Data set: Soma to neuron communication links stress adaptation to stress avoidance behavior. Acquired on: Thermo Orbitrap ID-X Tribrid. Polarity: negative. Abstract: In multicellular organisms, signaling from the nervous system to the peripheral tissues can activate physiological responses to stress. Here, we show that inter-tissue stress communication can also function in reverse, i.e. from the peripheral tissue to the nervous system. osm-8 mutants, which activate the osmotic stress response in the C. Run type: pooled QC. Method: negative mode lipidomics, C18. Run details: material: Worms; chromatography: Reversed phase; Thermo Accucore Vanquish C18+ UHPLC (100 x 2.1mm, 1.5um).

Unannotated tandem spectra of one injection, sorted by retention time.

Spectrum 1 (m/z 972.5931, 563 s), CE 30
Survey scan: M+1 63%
LARGE (>10%) | 391.573, 165.158, 141.017, 121.752

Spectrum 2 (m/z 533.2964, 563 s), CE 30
LARGE (>10%) | 132.155, 97.933, 77.035, 62.964, 59.014

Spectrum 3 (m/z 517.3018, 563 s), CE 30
LARGE (>10%) | 147.844, 113.061, 72.090, 59.014, 57.035

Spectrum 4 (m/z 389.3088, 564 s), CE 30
LARGE (>10%) | 59.014
SMALL (<10%) | 357.563, 143.073, 140.594, 109.153, 87.009, 61.664

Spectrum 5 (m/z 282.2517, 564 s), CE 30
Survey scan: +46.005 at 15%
LARGE (>10%) | 282.252
SMALL (<10%) | 239.200, 218.955, 99.046

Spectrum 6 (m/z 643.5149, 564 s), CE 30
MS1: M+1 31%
LARGE (>10%) | 165.078, 121.649, 70.971, 68.657

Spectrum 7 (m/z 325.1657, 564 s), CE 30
LARGE (>10%) | 281.248, 281.213, 236.175, 219.812

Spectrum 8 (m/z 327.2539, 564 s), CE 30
LARGE (>10%) | 327.255, 59.014

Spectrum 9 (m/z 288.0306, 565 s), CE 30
LARGE (>10%) | 227.974, 203.973, 59.014
SMALL (<10%) | 185.963

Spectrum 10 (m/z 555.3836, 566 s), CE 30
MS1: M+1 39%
LARGE (>10%) | 555.385
SMALL (<10%) | 298.242, 140.211, 92.695, 84.885, 75.645, 61.710

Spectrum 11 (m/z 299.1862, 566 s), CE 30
LARGE (>10%) | 299.189, 141.941, 87.009, 83.993, 59.014

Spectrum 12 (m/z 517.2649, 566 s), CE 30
LARGE (>10%) | 153.093, 128.855, 74.985, 59.014

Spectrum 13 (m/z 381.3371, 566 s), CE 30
LARGE (>10%) | 360.453, 181.586, 176.322, 62.246, 60.524

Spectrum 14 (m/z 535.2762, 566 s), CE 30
LARGE (>10%) | 386.635, 385.699, 240.558, 138.301, 125.572, 69.377, 59.014

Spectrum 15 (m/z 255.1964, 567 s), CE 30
LARGE (>10%) | 255.197
SMALL (<10%) | 211.134

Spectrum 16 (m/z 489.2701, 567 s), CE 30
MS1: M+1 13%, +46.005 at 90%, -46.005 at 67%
LARGE (>10%) | 102.964, 95.922, 87.009, 59.014

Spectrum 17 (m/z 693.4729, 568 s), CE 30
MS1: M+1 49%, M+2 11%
LARGE (>10%) | 595.276, 472.881, 395.691, 375.145

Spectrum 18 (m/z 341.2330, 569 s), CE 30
LARGE (>10%) | 341.231, 157.622, 59.014, 50.500

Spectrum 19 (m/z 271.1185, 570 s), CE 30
LARGE (>10%) | 271.120, 241.281, 227.131, 225.186, 180.205, 165.989, 147.085, 97.066, 85.081, 83.017

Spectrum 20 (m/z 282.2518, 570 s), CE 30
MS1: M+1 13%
LARGE (>10%) | 282.252
SMALL (<10%) | 269.491, 249.291, 222.175

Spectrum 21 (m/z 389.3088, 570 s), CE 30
LARGE (>10%) | 59.014
SMALL (<10%) | 209.802, 121.962, 116.598, 65.722, 63.610, 60.148, 56.510

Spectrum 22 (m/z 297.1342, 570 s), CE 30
LARGE (>10%) | 221.026

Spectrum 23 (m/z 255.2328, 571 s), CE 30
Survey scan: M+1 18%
LARGE (>10%) | 255.233, 255.197
SMALL (<10%) | 255.303, 255.287, 255.260, 255.161, 255.123

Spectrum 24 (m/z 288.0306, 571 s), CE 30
LARGE (>10%) | 227.973, 203.973, 59.014
SMALL (<10%) | 228.982, 185.962

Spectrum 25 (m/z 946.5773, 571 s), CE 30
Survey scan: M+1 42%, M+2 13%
LARGE (>10%) | 141.017
SMALL (<10%) | 455.812, 353.135, 301.218, 238.218, 183.955, 159.029

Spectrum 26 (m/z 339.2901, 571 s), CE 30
LARGE (>10%) | 339.290
SMALL (<10%) | 59.014

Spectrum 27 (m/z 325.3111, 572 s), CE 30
LARGE (>10%) | 325.314, 89.999

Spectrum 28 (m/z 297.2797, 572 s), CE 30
LARGE (>10%) | 297.244
SMALL (<10%) | 297.281, 297.206, 297.174, 297.134

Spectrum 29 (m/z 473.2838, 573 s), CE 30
LARGE (>10%) | 473.282, 59.014
SMALL (<10%) | 444.040, 426.780, 87.009

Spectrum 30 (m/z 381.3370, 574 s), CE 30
LARGE (>10%) | 381.332, 271.314, 232.254, 107.825, 91.755

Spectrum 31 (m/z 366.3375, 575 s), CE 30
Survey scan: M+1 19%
LARGE (>10%) | 366.337
SMALL (<10%) | 346.026, 147.267, 101.515, 88.945, 80.438, 57.658, 51.204

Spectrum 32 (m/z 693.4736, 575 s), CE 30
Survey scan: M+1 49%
LARGE (>10%) | 585.087, 328.678, 322.368, 152.196

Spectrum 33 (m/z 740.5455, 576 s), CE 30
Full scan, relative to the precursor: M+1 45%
LARGE (>10%) | 740.546, 288.293, 241.217
SMALL (<10%) | 469.258, 289.296, 279.234, 265.217, 152.996

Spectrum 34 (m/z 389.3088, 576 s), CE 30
LARGE (>10%) | 59.014
SMALL (<10%) | 55.059, 55.055, 50.620

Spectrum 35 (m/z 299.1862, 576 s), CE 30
LARGE (>10%) | 299.189, 122.965, 113.061, 87.009, 59.014

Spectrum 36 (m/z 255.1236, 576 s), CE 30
LARGE (>10%) | 255.123, 171.816

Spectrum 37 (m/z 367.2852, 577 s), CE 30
LARGE (>10%) | 367.283, 323.261, 182.788, 84.033

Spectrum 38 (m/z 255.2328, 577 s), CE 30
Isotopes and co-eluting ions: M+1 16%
LARGE (>10%) | 255.233
SMALL (<10%) | 87.009

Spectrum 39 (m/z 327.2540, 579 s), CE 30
LARGE (>10%) | 327.257, 309.246, 235.271, 113.061, 80.009, 69.941, 59.014

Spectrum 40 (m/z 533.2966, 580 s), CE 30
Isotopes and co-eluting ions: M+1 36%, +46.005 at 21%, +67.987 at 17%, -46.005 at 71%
LARGE (>10%) | 492.219, 332.546, 122.100, 59.014

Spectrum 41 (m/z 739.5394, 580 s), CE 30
LARGE (>10%) | 288.293, 287.286, 241.217
SMALL (<10%) | 739.539, 469.258, 377.209, 152.996

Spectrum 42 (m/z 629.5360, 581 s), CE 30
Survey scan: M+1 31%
LARGE (>10%) | 215.759, 203.131, 200.100, 142.978

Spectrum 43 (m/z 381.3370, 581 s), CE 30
LARGE (>10%) | 357.229, 325.616, 212.259, 202.478, 138.737, 60.369

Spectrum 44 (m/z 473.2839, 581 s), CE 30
LARGE (>10%) | 473.281, 59.014
SMALL (<10%) | 434.926, 130.062

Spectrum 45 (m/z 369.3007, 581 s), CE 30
LARGE (>10%) | 369.306, 307.860, 180.184, 178.204, 59.014

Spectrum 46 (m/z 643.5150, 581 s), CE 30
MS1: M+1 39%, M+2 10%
LARGE (>10%) | 545.601, 532.731, 143.469, 71.293

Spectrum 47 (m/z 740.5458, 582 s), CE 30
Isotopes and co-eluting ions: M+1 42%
LARGE (>10%) | 740.547, 288.293, 241.217
SMALL (<10%) | 469.258, 289.296, 152.996

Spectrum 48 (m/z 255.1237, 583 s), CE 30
LARGE (>10%) | 255.232, 255.196
SMALL (<10%) | 255.261, 255.160, 255.125

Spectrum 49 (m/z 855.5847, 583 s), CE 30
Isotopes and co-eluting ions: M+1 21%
LARGE (>10%) | 781.556, 780.549, 494.307, 306.244, 305.241, 304.237, 303.231, 284.133, 269.239, 268.237, 267.234, 247.153, 214.211, 128.893

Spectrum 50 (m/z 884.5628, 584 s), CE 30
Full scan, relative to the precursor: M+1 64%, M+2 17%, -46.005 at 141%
LARGE (>10%) | 141.017
SMALL (<10%) | 124.372, 106.174, 104.705

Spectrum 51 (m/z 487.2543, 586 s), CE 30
LARGE (>10%) | 262.900, 131.217, 97.466, 81.953, 78.175, 59.014

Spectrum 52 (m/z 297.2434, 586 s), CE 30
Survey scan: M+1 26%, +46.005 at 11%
LARGE (>10%) | 297.244
SMALL (<10%) | 54.684

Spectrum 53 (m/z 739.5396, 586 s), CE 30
LARGE (>10%) | 288.293, 287.287, 241.217, 152.996
SMALL (<10%) | 739.543, 469.261, 377.210

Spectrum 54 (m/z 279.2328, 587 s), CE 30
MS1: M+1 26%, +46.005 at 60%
LARGE (>10%) | 279.233
SMALL (<10%) | 258.533

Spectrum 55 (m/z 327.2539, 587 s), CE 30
LARGE (>10%) | 327.256, 324.618, 175.295, 59.014, 54.924

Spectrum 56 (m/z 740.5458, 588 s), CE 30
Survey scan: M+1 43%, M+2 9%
LARGE (>10%) | 740.546, 288.292, 241.217
SMALL (<10%) | 377.211, 289.296, 277.217, 152.996

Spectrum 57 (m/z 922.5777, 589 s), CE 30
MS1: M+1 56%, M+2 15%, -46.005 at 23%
LARGE (>10%) | 141.017
SMALL (<10%) | 668.421, 291.766, 277.215, 115.027

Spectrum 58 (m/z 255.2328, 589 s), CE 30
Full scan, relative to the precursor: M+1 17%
LARGE (>10%) | 255.232
SMALL (<10%) | 87.008

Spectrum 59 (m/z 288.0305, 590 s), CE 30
LARGE (>10%) | 227.972, 203.973, 59.014
SMALL (<10%) | 228.981, 185.963

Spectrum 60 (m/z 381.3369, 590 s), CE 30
LARGE (>10%) | 381.332, 231.089, 191.782, 173.183

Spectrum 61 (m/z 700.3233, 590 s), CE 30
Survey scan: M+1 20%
LARGE (>10%) | 402.086, 343.513, 251.495, 249.538, 142.552, 80.440

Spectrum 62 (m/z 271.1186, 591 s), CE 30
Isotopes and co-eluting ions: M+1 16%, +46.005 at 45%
LARGE (>10%) | 271.121, 255.084, 183.104, 87.009, 73.030, 59.014

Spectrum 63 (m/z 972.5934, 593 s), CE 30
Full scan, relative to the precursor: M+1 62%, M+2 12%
LARGE (>10%) | 141.017
SMALL (<10%) | 886.671, 167.208, 114.955

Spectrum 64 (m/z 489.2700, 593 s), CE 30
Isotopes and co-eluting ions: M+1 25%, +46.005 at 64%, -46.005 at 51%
LARGE (>10%) | 489.275, 485.946, 400.974, 356.915, 113.061, 65.938, 59.014

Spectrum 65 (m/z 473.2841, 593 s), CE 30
LARGE (>10%) | 473.283, 59.014
SMALL (<10%) | 112.110, 87.009

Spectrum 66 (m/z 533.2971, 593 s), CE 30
LARGE (>10%) | 504.977, 449.174, 420.713, 99.045, 59.014, 57.035

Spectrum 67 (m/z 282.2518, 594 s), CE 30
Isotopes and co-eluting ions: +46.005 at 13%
LARGE (>10%) | 282.252
SMALL (<10%) | 240.993, 239.164, 83.050

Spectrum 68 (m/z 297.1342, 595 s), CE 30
LARGE (>10%) | 297.134, 59.014

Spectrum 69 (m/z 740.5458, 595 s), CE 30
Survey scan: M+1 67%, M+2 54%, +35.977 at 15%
LARGE (>10%) | 740.538, 305.251, 288.293, 277.219, 267.234, 265.217, 255.234, 241.219, 227.203
SMALL (<10%) | 459.176, 128.001

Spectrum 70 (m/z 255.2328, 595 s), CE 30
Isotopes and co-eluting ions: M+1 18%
LARGE (>10%) | 255.233
SMALL (<10%) | 87.009

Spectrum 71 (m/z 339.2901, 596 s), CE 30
LARGE (>10%) | 339.290
SMALL (<10%) | 67.618

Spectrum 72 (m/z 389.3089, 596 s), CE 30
LARGE (>10%) | 59.014
SMALL (<10%) | 87.009, 63.294, 57.035, 53.293

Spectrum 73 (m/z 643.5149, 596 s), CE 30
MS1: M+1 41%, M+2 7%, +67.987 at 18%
LARGE (>10%) | 535.776, 467.563, 344.228, 261.298, 237.815, 227.186, 193.919, 171.960, 105.911, 102.113, 86.032, 80.925, 77.997, 75.033

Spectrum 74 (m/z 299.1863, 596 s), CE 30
LARGE (>10%) | 299.189, 251.230, 249.246, 217.004, 87.009, 59.014

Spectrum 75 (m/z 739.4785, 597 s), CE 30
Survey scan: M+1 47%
LARGE (>10%) | 265.217, 151.240, 106.063, 92.268

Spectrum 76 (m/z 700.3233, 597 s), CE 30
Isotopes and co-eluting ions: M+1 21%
LARGE (>10%) | 678.683, 423.262, 312.289, 218.815, 123.922

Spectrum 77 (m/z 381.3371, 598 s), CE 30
LARGE (>10%) | 381.335, 256.548, 73.004
SMALL (<10%) | 289.920

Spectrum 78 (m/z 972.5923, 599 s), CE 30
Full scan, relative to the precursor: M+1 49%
LARGE (>10%) | 141.017
SMALL (<10%) | 576.208, 323.119, 120.856

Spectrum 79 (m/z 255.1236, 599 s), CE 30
LARGE (>10%) | 255.124, 87.009

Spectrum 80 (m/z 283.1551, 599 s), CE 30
LARGE (>10%) | 283.155, 83.050

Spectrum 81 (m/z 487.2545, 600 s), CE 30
LARGE (>10%) | 389.997, 335.787, 235.069, 97.066, 93.987, 59.014

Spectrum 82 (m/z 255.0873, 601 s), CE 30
LARGE (>10%) | 86.068

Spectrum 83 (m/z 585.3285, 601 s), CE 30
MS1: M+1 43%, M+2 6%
LARGE (>10%) | 159.085
SMALL (<10%) | 160.087

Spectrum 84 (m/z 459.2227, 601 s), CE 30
LARGE (>10%) | 451.476, 391.252, 301.095, 210.148, 202.073, 146.094, 113.061, 83.950, 66.921, 59.014

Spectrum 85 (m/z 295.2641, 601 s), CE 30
LARGE (>10%) | 295.266, 85.539

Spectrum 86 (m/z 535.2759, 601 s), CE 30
LARGE (>10%) | 488.349, 314.323, 97.066, 59.014

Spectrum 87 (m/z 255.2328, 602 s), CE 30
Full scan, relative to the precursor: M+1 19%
LARGE (>10%) | 255.232
SMALL (<10%) | 87.009

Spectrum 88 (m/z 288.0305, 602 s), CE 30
LARGE (>10%) | 227.973, 203.973, 59.014
SMALL (<10%) | 228.980, 185.964

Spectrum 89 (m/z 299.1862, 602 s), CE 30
LARGE (>10%) | 299.189, 113.061, 87.009, 84.975, 69.973, 59.014, 50.942

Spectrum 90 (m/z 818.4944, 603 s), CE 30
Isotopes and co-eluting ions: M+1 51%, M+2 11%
LARGE (>10%) | 736.491, 302.223, 301.218, 257.228, 255.232
SMALL (<10%) | 801.877, 525.186, 452.280, 404.909, 203.181, 196.040, 170.109, 158.159

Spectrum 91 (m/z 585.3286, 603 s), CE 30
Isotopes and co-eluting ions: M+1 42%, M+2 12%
LARGE (>10%) | 161.081, 160.087, 159.085
